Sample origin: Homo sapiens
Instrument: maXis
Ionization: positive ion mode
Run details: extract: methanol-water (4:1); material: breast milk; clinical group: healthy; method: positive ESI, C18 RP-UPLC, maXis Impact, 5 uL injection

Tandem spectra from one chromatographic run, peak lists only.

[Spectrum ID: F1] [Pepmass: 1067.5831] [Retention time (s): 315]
Peak m/z	Abundance
183.1491	563
184.1524	129
187.1430	139
197.1267	150
211.1444	617
217.1316	131
226.1178	866
245.1275	121
300.1906	999
301.1933	131
323.1701	173
340.1616	240
410.2406	122
436.2558	267
437.2156	157
453.2461	303
511.2898	137
566.3299	202
578.2952	137
598.3049	155
624.3651	164
911.4921	190
$$$$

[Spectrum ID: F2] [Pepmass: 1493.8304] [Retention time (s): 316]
Peak m/z	Abundance
183.1507	248
211.1451	199
226.1176	999
257.1227	140
268.1271	513
286.1396	410
323.1707	286
371.2296	257
381.2106	547
399.2249	418
422.2349	153
436.2546	544
437.2595	247
507.2222	158
511.2843	263
598.3006	168
624.3695	499
625.3691	175
862.4751	170
1059.6104	141
1292.7157	147
1293.0415	221
$$$$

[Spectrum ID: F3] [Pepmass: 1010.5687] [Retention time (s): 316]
Peak m/z	Abundance
169.1329	346
183.1484	645
198.1235	381
205.1197	241
211.1441	471
226.1185	999
226.1544	206
227.1204	222
227.1732	209
228.1353	223
268.1282	265
309.1565	234
323.1733	281
325.1876	298
327.1670	241
354.1803	311
410.2393	211
453.2485	238
511.2862	201
598.2988	218
624.3738	221
862.4721	291
$$$$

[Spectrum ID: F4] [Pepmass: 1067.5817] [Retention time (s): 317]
Peak m/z	Abundance
183.1494	737
197.1281	179
198.1235	383
203.1211	145
211.1438	556
226.1181	999
245.1297	146
300.1915	729
301.1945	191
323.1729	204
340.1596	240
363.1642	153
413.2772	153
436.2513	336
453.2455	373
511.2822	262
566.3220	194
588.2751	145
598.3004	147
624.3759	252
697.3640	197
912.5019	159
$$$$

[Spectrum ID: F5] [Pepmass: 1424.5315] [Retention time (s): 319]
Peak m/z	Abundance
183.1491	101
211.1433	239
226.1185	267
268.1293	186
286.1400	232
323.1710	223
371.2291	97
381.2122	205
399.2231	210
415.2328	421
416.2350	85
436.2570	158
507.2239	88
533.3049	91
624.3727	103
737.3965	999
738.3973	589
739.4016	146
759.3809	75
909.4999	115
909.9877	79
1293.0507	108
$$$$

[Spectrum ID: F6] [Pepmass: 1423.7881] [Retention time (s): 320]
Peak m/z	Abundance
183.1488	84
211.1438	157
226.1198	220
268.1295	155
286.1390	133
323.1721	191
371.2326	78
381.2128	178
399.2233	134
415.2329	368
416.2350	67
436.2562	190
511.2905	83
533.3071	93
624.3690	81
737.3953	999
738.3992	551
739.4043	124
850.4811	63
1059.6151	58
1293.0406	66
1293.3702	91
$$$$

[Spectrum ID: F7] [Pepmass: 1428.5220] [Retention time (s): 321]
Peak m/z	Abundance
211.1443	282
226.1177	472
268.1291	525
286.1400	645
323.1688	195
356.1908	186
381.2100	610
399.2239	367
415.2335	268
436.2567	273
437.2588	180
507.2262	200
511.2868	238
624.3752	223
697.3777	224
737.3986	999
738.4020	600
739.3961	255
759.3845	174
910.5171	188
1424.2660	192
1428.5343	323
$$$$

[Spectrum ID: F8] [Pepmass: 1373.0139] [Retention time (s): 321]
Peak m/z	Abundance
183.1469	315
187.1435	139
211.1418	347
217.1310	234
226.1175	201
323.1699	295
327.1658	262
381.2149	208
415.2333	443
436.2503	429
440.2459	129
507.2191	131
511.2940	149
512.2940	179
598.2978	130
662.4352	134
737.3912	999
738.3979	629
739.3939	180
1059.6257	145
1060.6217	180
1231.6735	140
$$$$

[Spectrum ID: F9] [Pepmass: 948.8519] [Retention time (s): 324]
Peak m/z	Abundance
110.0718	184
129.1033	200
183.1490	429
185.0944	197
198.1236	165
211.1438	479
226.1179	999
226.1538	238
230.1179	186
245.1254	229
257.1249	189
268.1295	478
286.1412	260
323.1733	308
341.2488	194
381.2126	188
382.2135	166
415.2334	164
436.2550	291
507.2224	261
511.2885	187
737.4005	271
$$$$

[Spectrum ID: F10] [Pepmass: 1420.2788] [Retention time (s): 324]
Peak m/z	Abundance
183.1477	78
198.1212	63
211.1450	57
226.1177	201
268.1281	52
286.1380	119
323.1670	141
327.1645	68
372.1911	64
381.2148	94
399.2258	107
415.2338	257
416.2329	58
436.2571	156
533.3016	81
624.3721	84
737.3969	999
738.3998	439
739.3963	111
850.4697	53
1059.6018	60
1293.3682	65
$$$$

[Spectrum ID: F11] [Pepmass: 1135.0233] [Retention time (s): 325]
Peak m/z	Abundance
183.1502	344
185.0925	138
211.1443	374
226.1176	999
227.1208	140
268.1282	239
286.1386	237
323.1726	409
327.1644	210
381.2119	208
399.2220	166
410.2356	175
415.2359	205
436.2580	463
453.2461	160
511.2825	204
624.3687	149
697.3839	152
737.3979	589
738.3935	280
1059.6252	176
1060.6226	144
$$$$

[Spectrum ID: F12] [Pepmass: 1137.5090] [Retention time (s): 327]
Peak m/z	Abundance
169.1302	181
183.1469	409
211.1438	297
226.1182	999
245.1268	180
268.1283	169
282.1811	161
286.1388	202
323.1703	323
340.1623	160
381.2124	159
399.2210	176
436.2527	270
440.2484	161
470.2472	165
511.2820	149
552.3047	153
566.3305	210
598.3004	186
624.3665	240
737.3956	414
862.4758	194
$$$$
